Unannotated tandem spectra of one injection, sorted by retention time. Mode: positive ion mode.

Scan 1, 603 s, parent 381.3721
strong (>30%): 364.3707
medium (5-30%): 346.3896 345.3615 362.6813

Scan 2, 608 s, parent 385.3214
strong (>30%): 324.3279 385.3196

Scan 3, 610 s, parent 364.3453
strong (>30%): 272.3229
medium (5-30%): 345.4080 347.3331

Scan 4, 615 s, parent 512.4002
strong (>30%): 104.1074 512.4003 105.1106
medium (5-30%): 184.0741 106.1116
weak (<5%): 185.0772

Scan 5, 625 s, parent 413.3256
strong (>30%): 395.4149 313.3881
medium (5-30%): 353.4283 193.1195 357.3945 326.3694 328.2963 396.2798 299.3380 370.4143

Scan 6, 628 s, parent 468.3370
strong (>30%): 468.3362 296.3241 450.3281 314.3339 294.3173
medium (5-30%): 295.3210 394.2996 313.3324 312.3270 393.2954

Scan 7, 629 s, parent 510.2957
strong (>30%): 449.2423 510.2949 104.1074 167.9807
medium (5-30%): 184.0741 467.2544

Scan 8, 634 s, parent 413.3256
strong (>30%): 395.4329 353.3904 269.2753 331.0566 325.1393
medium (5-30%): 292.1328 310.3791 370.9544 249.1882 251.2065

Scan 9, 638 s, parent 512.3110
strong (>30%): 512.3104 451.2578 167.9805
weak (<5%): 104.1078 453.3311

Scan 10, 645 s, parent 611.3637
strong (>30%): 356.0752 355.1902 593.6210 553.4397 529.2623
medium (5-30%): 551.3831 592.6312 281.9092 581.2878 229.1901

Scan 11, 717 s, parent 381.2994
strong (>30%): 380.3522 381.2986
medium (5-30%): 381.3537
weak (<5%): 380.4240 380.3893 380.2569 381.2019

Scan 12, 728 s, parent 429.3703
strong (>30%): 341.0685 411.2474
medium (5-30%): 371.2403 369.1958 319.0649 127.0208 303.3613 165.1246 342.1972 313.3428

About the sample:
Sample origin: Homo sapiens
Acquired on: LTQ Orbitrap Velos
Material: cells
Time: 48 h
Strain: HEK293T
Treatment: viral protein NSP5 C145A mutant plasmid
Title: A global lipid map reveals host dependency factors conserved across SARS-CoV-2 variants
